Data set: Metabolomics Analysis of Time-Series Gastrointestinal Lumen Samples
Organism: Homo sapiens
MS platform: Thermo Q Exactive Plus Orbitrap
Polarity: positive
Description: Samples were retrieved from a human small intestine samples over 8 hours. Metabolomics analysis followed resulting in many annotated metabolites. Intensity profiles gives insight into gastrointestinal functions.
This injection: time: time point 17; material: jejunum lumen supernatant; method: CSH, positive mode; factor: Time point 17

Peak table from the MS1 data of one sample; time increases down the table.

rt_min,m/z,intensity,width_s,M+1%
4.68,198.178,3.2e5,20,-
4.68,214.958,1.6e5,16,-
4.68,385.348,3.0e5,3,33
4.68,719.545,1.6e5,3,-
4.68,304.178,1.5e5,2,-
4.69,214.110,2.8e5,8,-
4.69,218.085,1.2e5,3,-
4.70,158.020,1.1e5,5,-
4.71,718.542,3.5e5,5,-
4.71,513.509,2.6e5,9,-
4.71,755.559,2.3e5,8,-
4.71,739.575,2.2e5,3,22
4.71,978.765,2.0e5,4,-
4.71,214.068,1.6e5,14,-
4.71,158.035,1.5e5,20,-
4.71,851.255,1.4e5,3,55
4.71,850.256,1.4e5,3,-
4.71,142.160,1.1e5,4,-
4.71,130.162,1.1e5,21,-
4.72,984.724,1.4e5,5,-
4.73,979.768,1.2e5,4,-
4.73,790.539,1.1e5,4,46
4.74,139.124,5.8e5,6,-
4.74,196.181,1.7e5,7,-
4.75,872.543,4.1e5,5,56
4.75,214.150,6.1e5,6,-
4.75,862.513,1.3e5,3,-
4.75,940.530,1.1e5,4,-
4.76,196.162,1.2e5,17,-
4.77,788.631,7.5e5,3,49
4.77,512.506,6.8e5,12,-
4.77,983.721,2.4e5,6,-
4.77,810.613,2.2e5,5,60
4.77,172.207,1.7e5,23,-
4.78,214.147,6.5e5,15,-
4.78,139.123,5.9e5,4,-
4.78,301.196,1.7e5,7,-
4.79,214.031,5.6e5,4,-
4.79,180.103,1.3e5,4,-
4.80,220.052,1.1e5,7,-
4.81,189.136,1.6e5,4,-
4.81,793.548,1.4e5,4,-
4.81,215.106,1.1e5,6,-
4.82,846.528,6.0e5,4,49
4.82,725.560,5.9e5,5,44
4.82,766.539,5.3e5,5,42
4.82,834.527,1.6e5,5,-
4.82,914.515,1.4e5,4,56
4.82,794.513,1.4e5,3,35
4.82,779.041,1.4e5,1,-
4.82,836.498,1.3e5,4,-
4.84,135.102,5.8e5,16,-
4.85,214.958,1.3e5,2,-
4.85,214.064,1.2e5,3,-
4.85,884.611,2.2e5,5,53
4.85,422.328,1.4e5,5,-
4.86,844.530,2.3e5,4,51
4.87,195.158,3.2e5,113,-
4.88,886.514,1.9e5,4,83
4.88,964.532,1.9e5,4,69
4.88,196.160,1.5e5,33,-
4.88,818.064,1.3e5,2,-
4.88,862.629,3.4e5,5,47
4.88,829.056,3.3e5,3,-
4.88,214.119,1.1e5,7,-
4.89,341.318,2.3e5,11,-
4.89,779.040,1.4e5,3,-
4.90,1612.138,2.3e5,2,-
4.90,359.328,1.7e5,4,-
4.90,158.035,1.3e5,3,-
4.90,416.375,1.2e5,7,-
4.90,339.347,1.1e5,7,-
4.91,904.595,7.0e5,3,59
4.91,627.537,7.0e5,3,36
4.91,139.123,7.0e5,35,-
4.91,698.559,6.2e5,3,31
4.91,796.511,6.2e5,3,31
4.91,603.537,6.1e5,5,46
4.91,1512.105,5.2e5,2,75
4.91,176.632,5.0e5,3,-
4.91,201.646,5.0e5,4,-
4.91,184.074,4.9e5,3,-
4.91,236.169,4.4e5,6,-
4.91,201.890,4.4e5,3,-
4.91,909.550,4.4e5,2,41
4.91,393.292,4.3e5,9,-
4.91,718.541,4.2e5,3,43
4.91,887.567,3.3e5,3,58
4.91,176.637,3.2e5,3,-
4.91,780.556,3.1e5,4,54
4.91,343.333,2.9e5,13,-
4.91,201.896,2.5e5,3,-
4.91,176.883,2.2e5,3,-
4.91,792.555,2.0e5,4,-
4.91,480.398,1.8e5,8,-
4.91,405.374,1.8e5,2,-
4.91,1614.142,1.5e5,2,-
4.91,210.059,1.5e5,8,-
4.91,176.887,1.3e5,3,-
4.91,886.554,1.1e5,4,-
4.92,880.596,4.8e5,5,56
4.92,776.583,4.5e5,3,50
4.92,304.179,2.8e5,5,-
4.92,863.568,2.5e5,5,-
4.92,854.573,1.9e5,5,-
4.92,158.191,1.4e5,2,-
4.92,214.145,6.5e5,11,-
4.92,214.031,6.2e5,4,-
4.92,283.276,2.5e5,5,-
4.92,159.027,1.7e5,12,-
4.92,297.292,1.5e5,7,-
4.92,837.551,1.5e5,2,-
4.93,729.593,3.2e5,4,-
4.93,755.559,2.6e5,4,-
4.93,140.069,2.1e5,4,-
4.93,395.369,1.6e5,2,-
4.93,836.548,1.4e5,3,-
4.93,346.882,1.3e5,1,-
4.93,239.226,1.1e5,5,-
4.94,794.573,6.2e5,4,54
4.94,150.027,2.0e5,8,-
4.94,885.551,1.9e5,5,-
4.94,278.895,1.5e5,3,-
4.94,494.413,1.4e5,5,-
4.94,298.275,1.4e5,5,-
4.94,237.078,1.2e5,3,-
4.94,281.268,1.2e5,8,-
4.95,472.904,1.9e5,3,-
4.95,420.887,1.4e5,5,-
4.95,315.211,1.4e5,2,-
4.95,356.911,2.4e5,5,-
4.95,294.244,1.6e5,10,-
4.95,488.875,1.1e5,3,-
4.96,214.116,1.7e5,5,-
4.96,450.360,1.3e5,4,-
4.96,448.352,1.2e5,8,-
4.97,214.148,6.4e5,5,-
4.97,183.136,3.1e5,5,-
4.97,183.387,1.4e5,5,-
4.98,890.515,2.6e5,2,-
4.98,183.141,2.0e5,5,-
4.98,540.891,1.4e5,4,-
4.98,460.271,1.1e5,7,-
4.98,812.498,2.4e5,4,-
4.98,755.040,2.2e5,2,-
4.98,958.502,1.2e5,2,-
4.99,429.242,2.2e5,2,-
4.99,301.196,2.0e5,9,-
4.99,158.035,1.1e5,6,-
4.99,790.609,1.1e5,2,-
5.01,135.102,6.3e5,14,-
5.01,214.109,2.8e5,6,-
5.01,214.064,1.2e5,3,-
5.01,779.547,8.0e5,3,91
5.01,735.566,6.0e5,6,-
5.01,874.548,3.7e5,5,-
5.01,1536.102,3.7e5,3,84
5.01,840.626,3.4e5,2,36
5.01,783.644,3.4e5,4,-
5.01,768.556,3.3e5,4,72
5.01,1514.121,2.6e5,2,107
5.01,864.515,2.6e5,5,-
5.01,863.516,2.4e5,5,-
5.01,827.613,2.3e5,2,-
5.01,535.438,1.9e5,3,-
5.01,906.535,1.8e5,2,-
5.02,940.530,4.6e5,5,56
5.02,1170.330,3.5e5,2,118
5.02,1230.331,2.5e5,2,-
5.02,201.135,1.8e5,4,-
5.02,196.146,1.2e5,4,-
5.03,1195.338,5.3e5,3,149
5.03,783.508,4.0e5,3,-
5.03,226.218,3.0e5,10,-
5.03,838.550,2.4e5,3,-
5.04,820.528,6.8e5,5,51
5.04,195.896,5.9e5,4,-
5.04,862.513,5.0e5,4,-
5.04,826.611,3.9e5,4,-
5.04,782.176,3.6e5,3,-
5.04,782.992,3.2e5,4,-
5.04,889.532,2.0e5,4,-
5.04,196.141,2.0e5,4,-
5.04,873.044,1.6e5,4,-
5.04,835.539,1.6e5,2,-
5.04,705.593,6.9e5,5,51
5.04,510.490,2.7e5,4,35
5.04,1586.618,1.8e5,3,107
5.04,1183.337,1.6e5,3,127
5.05,463.428,2.3e5,3,-
5.06,418.369,4.3e5,3,-
5.06,817.562,2.6e5,3,93
5.06,727.577,1.8e5,3,-
5.06,796.588,1.7e5,3,-
5.07,429.242,1.9e5,2,-
5.07,722.559,3.4e5,4,-
5.07,898.557,3.3e5,3,52
5.07,225.197,1.4e5,4,-
5.07,890.529,1.4e5,3,-
5.08,792.555,8.1e5,4,97
